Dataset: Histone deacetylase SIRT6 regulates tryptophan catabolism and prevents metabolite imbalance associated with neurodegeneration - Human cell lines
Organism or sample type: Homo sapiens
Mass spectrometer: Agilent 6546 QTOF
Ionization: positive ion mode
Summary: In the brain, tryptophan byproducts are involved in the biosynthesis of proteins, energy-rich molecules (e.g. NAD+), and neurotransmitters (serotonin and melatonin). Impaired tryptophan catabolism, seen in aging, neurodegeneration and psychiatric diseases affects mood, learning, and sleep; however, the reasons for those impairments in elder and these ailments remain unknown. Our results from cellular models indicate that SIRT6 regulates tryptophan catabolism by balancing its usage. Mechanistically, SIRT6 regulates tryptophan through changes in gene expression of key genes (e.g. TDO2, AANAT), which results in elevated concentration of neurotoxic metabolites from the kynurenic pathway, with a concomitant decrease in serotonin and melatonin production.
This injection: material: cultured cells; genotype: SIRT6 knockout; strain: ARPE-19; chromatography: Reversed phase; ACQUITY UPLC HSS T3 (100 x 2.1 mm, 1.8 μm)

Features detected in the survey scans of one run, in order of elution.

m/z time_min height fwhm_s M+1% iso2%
206.894 2.08 3.9e4 8 - -
142.938 2.08 3.9e4 14 - -
208.890 2.08 3.1e4 8 - -
214.836 2.08 2.8e4 10 - -
148.935 2.08 2.7e4 8 - -
90.976 2.08 2.6e4 8 - -
151.035 2.08 2.4e4 10 - -
307.260 2.08 2.3e4 18 - -
261.011 2.08 2.1e4 11 - -
158.964 2.08 1.6e4 6 - -
216.030 2.10 1.4e5 5 - -
634.052 2.10 1.0e5 5 - -
612.070 2.10 9.7e4 6 20 -
282.048 2.10 7.2e4 5 - -
189.073 2.10 7.2e4 6 - -
656.034 2.10 6.2e4 5 - -
218.055 2.10 5.7e4 5 - -
199.032 2.10 3.8e4 5 - -
146.165 2.10 3.6e4 19 - -
248.076 2.10 2.9e4 6 - -
176.037 2.10 2.6e4 5 - -
620.934 2.10 1.9e4 6 - -
124.038 2.10 1.7e4 8 - -
270.058 2.10 1.6e4 6 - -
196.073 2.12 1.1e5 5 - -
823.996 2.12 1.1e5 4 - -
164.070 2.12 1.0e5 5 20 -
178.992 2.12 8.8e4 6 - -
825.994 2.12 7.7e4 4 - -
291.106 2.12 7.4e4 4 - -
590.088 2.12 5.6e4 5 - -
260.196 2.12 5.6e4 8 - -
130.602 2.12 5.4e4 6 - -
188.128 2.12 2.7e4 5 - -
152.070 2.12 2.6e4 8 - -
245.112 2.12 2.5e4 5 - -
147.113 2.12 1.8e4 18 - -
157.011 2.14 1.1e5 6 - -
286.139 2.14 4.4e4 5 - -
227.113 2.14 4.1e4 30 - -
702.071 2.16 1.1e5 5 28 -
192.032 2.16 1.1e5 6 - -
564.049 2.16 7.9e4 5 - -
542.067 2.16 7.1e4 5 - -
343.552 2.16 6.0e4 5 - -
191.048 2.16 4.9e4 5 - -
102.999 2.16 4.8e4 5 - -
784.065 2.16 1.9e4 5 - -
267.058 2.18 1.2e5 4 - -
162.076 2.18 9.8e4 6 - -
356.184 2.18 7.4e4 5 - -
119.083 2.18 6.1e4 6 - -
162.050 2.18 3.0e4 6 - -
900.106 2.18 1.6e4 5 - -
130.086 2.20 1.0e5 8 - -
200.175 2.20 8.4e4 8 - -
158.117 2.20 5.6e4 5 - -
280.138 2.20 4.3e4 6 - -
211.068 2.20 2.9e4 9 - -
357.128 2.22 1.4e5 5 - -
104.053 2.22 1.3e5 5 - -
247.128 2.22 1.2e5 5 - -
405.208 2.22 1.0e5 6 - -
168.065 2.22 9.2e4 5 - -
179.048 2.22 8.8e4 6 - -
148.042 2.22 8.1e4 5 - -
546.188 2.22 7.7e4 8 - -
247.139 2.22 7.0e4 5 - -
288.202 2.22 7.0e4 8 - -
189.087 2.22 6.1e4 6 - -
311.123 2.22 5.3e4 5 - -
202.180 2.22 5.0e4 5 - -
308.337 2.22 4.1e4 5 - -
282.119 2.22 3.9e4 5 - -
286.248 2.22 3.8e4 8 - -
439.155 2.22 3.2e4 5 - -
406.181 2.22 3.0e4 5 - -
172.040 2.22 2.9e4 10 - -
430.229 2.22 2.8e4 5 - -
422.176 2.22 2.7e4 5 - -
102.055 2.22 2.6e4 34 - -
133.060 2.22 2.4e4 8 - -
233.058 2.22 2.2e4 5 - -
231.097 2.22 2.2e4 11 - -
160.108 2.22 1.8e4 5 - -
318.165 2.22 1.7e4 5 - -
320.090 2.24 1.4e5 5 17 -
136.075 2.24 1.4e5 5 - -
687.194 2.24 1.2e5 6 - -
219.097 2.24 1.2e5 6 - -
137.046 2.24 1.1e5 10 - -
576.170 2.24 1.0e5 5 - -
591.181 2.24 1.0e5 5 - -
215.138 2.24 9.7e4 6 - -
175.107 2.24 9.6e4 6 - -
190.071 2.24 9.2e4 6 - -
262.128 2.24 7.5e4 6 - -
322.076 2.24 7.5e4 9 - -
450.161 2.24 7.2e4 5 - -
278.124 2.24 6.9e4 6 - -
246.144 2.24 6.5e4 11 - -
371.144 2.24 6.3e4 5 - -
233.149 2.24 6.1e4 5 - -
260.160 2.24 5.9e4 6 - -
183.113 2.24 5.7e4 6 - -
503.149 2.24 5.6e4 5 - -
486.171 2.24 4.9e4 5 - -
627.173 2.24 4.9e4 5 - -
385.128 2.24 4.5e4 6 - -
208.063 2.24 4.5e4 6 - -
297.057 2.24 4.4e4 6 - -
129.052 2.24 4.4e4 10 - -
192.101 2.24 4.2e4 5 - -
363.154 2.24 4.1e4 5 - -
227.138 2.24 3.8e4 6 - -
213.123 2.24 3.7e4 6 - -
183.093 2.24 3.3e4 6 - -
308.307 2.24 2.8e4 5 - -
373.084 2.24 2.7e4 5 - -
56.049 2.24 2.5e4 5 - -
366.132 2.24 2.4e4 5 - -
322.106 2.24 2.2e4 5 - -
290.133 2.24 2.1e4 5 - -
436.191 2.27 1.2e5 5 - -
964.205 2.27 1.1e5 6 52 -
651.141 2.27 1.0e5 6 28 -
305.097 2.27 8.9e4 8 - -
294.154 2.27 7.1e4 9 - -
634.162 2.27 7.1e4 6 - -
709.176 2.27 6.5e4 5 - -
966.216 2.27 6.3e4 5 38 -
651.113 2.27 5.4e4 8 26 -
653.129 2.27 4.7e4 6 - -
313.175 2.27 4.6e4 5 - -
241.079 2.27 4.2e4 8 - -
241.165 2.27 3.7e4 5 - -
184.058 2.27 2.6e4 10 - -
956.210 2.27 2.0e4 5 - -
492.124 2.27 2.0e4 6 - -
491.155 2.27 2.0e4 6 - -
420.179 2.27 2.0e4 5 - -
293.170 2.27 2.0e4 5 - -
228.027 2.27 1.8e4 6 - -
270.144 2.27 1.7e4 8 - -
327.079 2.29 1.4e5 9 17 -
204.063 2.29 1.2e5 9 - -
212.053 2.29 1.2e5 9 - -
307.122 2.29 9.6e4 6 - -
681.118 2.29 8.9e4 6 - -
263.196 2.29 8.8e4 5 - -
401.213 2.29 7.5e4 6 - -
221.092 2.29 7.4e4 5 - -
364.116 2.29 5.6e4 6 - -
986.186 2.29 5.5e4 5 - -
306.080 2.29 4.9e4 9 - -
291.069 2.29 4.7e4 8 - -
527.102 2.29 4.6e4 5 - -
180.101 2.29 4.1e4 8 - -
837.066 2.29 3.2e4 8 - -
673.122 2.29 2.8e4 5 - -
100.112 2.29 2.6e4 5 - -
544.080 2.29 2.6e4 5 - -
549.083 2.29 2.4e4 6 - -
342.072 2.29 2.1e4 9 - -
458.229 2.29 2.1e4 5 - -
568.171 2.29 2.0e4 10 - -
351.175 2.31 1.4e5 4 20 -
686.097 2.31 1.3e5 14 - -
135.003 2.31 9.9e4 9 - -
679.103 2.31 9.8e4 6 38 -
220.019 2.31 7.8e4 10 - -
368.028 2.31 4.6e4 8 - -
220.036 2.31 3.9e4 9 - -
366.040 2.31 3.9e4 9 - -
859.048 2.31 3.9e4 11 - -
236.998 2.31 3.9e4 10 - -
226.045 2.31 3.8e4 8 - -
703.100 2.31 3.5e4 6 - -
174.013 2.31 3.2e4 8 - -
612.127 2.31 3.0e4 6 - -
277.061 2.31 2.5e4 11 - -
424.075 2.31 2.3e4 5 - -
349.061 2.31 2.1e4 8 - -
881.030 2.31 1.9e4 9 - -
382.065 2.31 1.9e4 14 - -
673.095 2.31 1.8e4 6 - -
322.054 2.31 1.7e4 9 - -
220.081 2.33 1.3e5 5 - -
138.052 2.33 9.9e4 35 - -
261.087 2.33 8.9e4 71 13 -
132.076 2.33 7.9e4 16 - -
351.040 2.33 7.5e4 10 - -
485.271 2.33 6.7e4 5 - -
431.995 2.33 5.5e4 8 - -
101.003 2.33 5.4e4 5 - -
264.045 2.33 5.0e4 5 - -
708.078 2.33 4.6e4 11 32 -
233.113 2.33 4.1e4 19 - -
310.176 2.33 4.0e4 10 - -
258.037 2.33 3.7e4 5 - -
701.085 2.33 3.4e4 8 45 -
390.010 2.33 2.8e4 6 - -
202.070 2.33 2.6e4 5 - -
280.091 2.33 2.5e4 15 - -
433.992 2.33 2.0e4 6 - -
489.953 2.33 2.0e4 8 - -
450.019 2.33 1.8e4 19 - -
129.066 2.35 1.3e5 5 - -
232.025 2.35 9.3e4 6 - -
90.055 2.35 8.6e4 5 - -
185.032 2.35 6.3e4 6 - -
214.068 2.35 5.5e4 5 - -
237.088 2.35 4.1e4 6 - -
275.074 2.35 4.0e4 5 - -
114.055 2.35 3.9e4 5 - -
373.022 2.35 3.4e4 11 - -
158.964 2.35 2.4e4 5 - -
492.167 2.35 2.3e4 5 - -
663.754 2.35 2.2e4 5 - -
191.040 2.35 2.2e4 5 - -
181.071 2.35 1.9e4 6 - -
641.774 2.35 1.9e4 5 - -
255.095 2.35 1.9e4 8 - -
278.170 2.37 1.4e5 5 - -
341.095 2.37 1.1e5 6 - -
176.029 2.37 1.1e5 5 - -
293.074 2.37 1.0e5 6 - -
376.060 2.37 8.3e4 8 - -
354.078 2.37 4.9e4 6 - -
170.021 2.37 4.6e4 5 - -
652.764 2.37 3.6e4 5 56 -
363.076 2.37 3.0e4 5 - -
254.006 2.37 2.4e4 5 - -
319.113 2.39 7.7e4 5 - -
370.200 2.39 7.7e4 8 - -
291.982 2.39 7.5e4 8 - -
387.100 2.39 7.5e4 6 - -
639.096 2.39 7.0e4 6 18 -
314.180 2.39 6.6e4 8 - -
450.207 2.39 6.1e4 5 - -
305.170 2.39 4.8e4 5 - -
293.979 2.39 4.7e4 6 - -
485.172 2.39 4.2e4 5 - -
192.039 2.39 4.0e4 6 - -
249.998 2.39 3.6e4 9 - -
270.000 2.39 3.3e4 9 - -
349.941 2.39 3.0e4 8 - -
114.066 2.39 2.9e4 162 - -
132.323 2.39 2.9e4 8 - -
283.126 2.39 2.7e4 9 - -
505.014 2.39 2.4e4 5 - -
503.017 2.39 2.3e4 5 - -
365.118 2.39 2.3e4 10 - -
132.354 2.39 2.2e4 13 - -
271.997 2.39 2.1e4 9 - -
371.198 2.39 2.0e4 5 - -
196.058 2.39 1.9e4 6 - -
184.133 2.39 1.7e4 11 - -
251.995 2.39 1.7e4 6 - -
221.042 2.41 5.5e4 14 - -
257.116 2.41 4.8e4 8 - -
445.059 2.41 4.4e4 5 - -
198.019 2.41 4.3e4 8 - -
790.103 2.41 3.9e4 9 26 -
142.938 2.41 3.7e4 18 - -
87.093 2.41 3.4e4 8 - -
219.026 2.41 3.1e4 16 - -
527.954 2.41 3.0e4 55 - -
812.084 2.41 3.0e4 8 32 -
351.938 2.41 2.9e4 8 - -
311.127 2.41 2.8e4 5 - -
334.146 2.41 2.7e4 6 - -
768.120 2.41 2.5e4 8 - -
333.108 2.41 2.5e4 5 - -
389.097 2.41 2.5e4 5 - -
87.106 2.41 2.4e4 13 - -
685.178 2.41 2.1e4 5 - -
998.388 2.41 2.0e4 5 - -
976.407 2.41 2.0e4 5 - -
260.149 2.43 1.2e5 8 - -
334.196 2.43 8.0e4 5 - -
203.102 2.43 7.4e4 5 - -
225.084 2.43 6.3e4 6 - -
338.055 2.43 4.8e4 4 - -
396.014 2.43 3.7e4 5 - -
211.053 2.43 2.1e4 6 - -
692.007 2.43 1.8e4 9 - -
203.052 2.45 1.2e5 69 - -
141.015 2.45 8.9e4 5 - -
189.123 2.45 8.8e4 8 - -
184.979 2.45 6.9e4 6 - -
242.938 2.45 6.5e4 6 - -
108.042 2.45 5.4e4 5 - -
220.956 2.45 4.8e4 6 - -
170.042 2.45 3.9e4 66 - -
283.069 2.45 3.2e4 51 - -
178.971 2.45 2.7e4 5 - -
332.047 2.45 2.2e4 5 - -
222.953 2.45 1.9e4 5 - -
691.973 2.45 1.9e4 5 - -
244.935 2.45 1.8e4 5 - -
713.955 2.45 1.7e4 5 - -
207.079 2.45 1.7e4 6 - -
307.063 2.47 1.1e5 6 - -
438.153 2.47 6.9e4 5 - -
151.096 2.47 3.8e4 5 - -
384.088 2.47 3.7e4 5 - -
189.052 2.47 3.4e4 5 - -
311.030 2.47 2.2e4 5 - -
169.985 2.47 2.1e4 51 - -
277.175 2.50 9.1e4 4 - -
351.022 2.50 8.5e4 5 - -
207.024 2.50 8.4e4 5 - -
285.082 2.50 8.1e4 5 - -
289.048 2.50 7.4e4 6 - -
145.049 2.50 5.0e4 36 - -
221.095 2.50 4.2e4 6 - -
373.004 2.50 2.9e4 6 - -
345.015 2.50 2.8e4 5 - -
103.039 2.50 2.7e4 8 - -
101.003 2.50 2.6e4 30 - -
307.260 2.50 2.3e4 73 - -
85.028 2.50 2.2e4 8 - -
153.040 2.50 2.1e4 6 - -
245.136 2.50 1.7e4 5 - -
104.107 2.52 1.0e5 69 - -
96.921 2.52 8.1e4 53 - -
86.060 2.52 7.4e4 6 - -
184.037 2.52 5.3e4 5 - -
128.070 2.52 3.9e4 6 - -
163.060 2.52 3.2e4 9 - -
192.024 2.52 2.9e4 51 - -
354.126 2.52 2.2e4 5 - -
127.050 2.52 1.9e4 5 - -
263.026 2.52 1.7e4 49 - -
162.058 2.54 5.4e4 8 - -
245.149 2.54 4.1e4 8 - -
98.919 2.54 3.6e4 51 - -
322.106 2.54 3.6e4 6 - -
332.561 2.54 3.4e4 24 26 -
225.120 2.54 3.1e4 6 - -
298.114 2.54 2.2e4 5 - -
376.170 2.54 2.0e4 5 - -
240.120 2.56 7.2e4 6 - -
190.107 2.56 2.8e4 5 - -
157.083 2.56 2.4e4 5 - -
548.088 2.56 1.7e4 18 44 -
228.977 2.58 1.3e5 5 - -
220.063 2.58 9.6e4 5 - -
149.020 2.58 8.8e4 5 - -
308.917 2.58 7.7e4 5 - -
180.101 2.58 6.4e4 6 - -
266.933 2.58 6.0e4 5 - -
127.038 2.58 4.9e4 11 - -
280.128 2.58 4.5e4 6 - -
143.068 2.58 4.1e4 6 - -
206.995 2.58 3.3e4 4 - -
310.914 2.58 2.8e4 5 - -
366.876 2.58 2.6e4 6 - -
87.044 2.58 2.0e4 6 - -
368.873 2.58 1.9e4 5 - -
262.808 2.58 1.9e4 8 - -
206.977 2.58 1.6e4 5 - -
459.171 2.60 1.1e5 5 18 -
372.083 2.60 1.0e5 6 - -
503.135 2.60 7.5e4 6 19 -
472.239 2.60 4.1e4 6 24 -
394.065 2.60 3.5e4 6 - -
525.117 2.60 2.7e4 6 - -
129.066 2.60 2.1e4 6 - -
470.138 2.60 1.9e4 6 - -
416.047 2.60 1.8e4 5 - -
382.121 2.62 2.5e4 8 - -
150.022 2.62 1.9e4 6 - -
138.906 2.64 1.2e5 40 - -
454.181 2.64 5.0e4 6 27 -
211.105 2.64 3.8e4 6 - -
258.817 2.64 2.0e4 36 - -
549.936 2.64 1.7e4 50 - -
294.154 2.66 9.7e4 6 - -
312.120 2.66 7.8e4 6 - -
203.081 2.66 6.8e4 5 - -
184.058 2.66 5.1e4 5 - -
243.073 2.66 3.9e4 6 - -
316.136 2.66 3.4e4 6 - -
279.229 2.66 3.2e4 73 - -
296.089 2.66 3.0e4 5 - -
126.022 2.66 2.9e4 61 - -
385.086 2.66 2.9e4 5 - -
233.099 2.66 2.8e4 8 - -
265.055 2.66 2.2e4 5 - -
162.076 2.66 2.1e4 8 - -
314.779 2.66 2.0e4 34 - -
148.069 2.66 1.6e4 68 - -
218.981 2.68 1.2e5 6 - -
198.052 2.68 1.1e5 5 - -
140.903 2.68 8.1e4 40 - -
181.026 2.68 6.0e4 5 - -
148.004 2.68 5.9e4 70 - -
451.092 2.68 5.1e4 5 - -
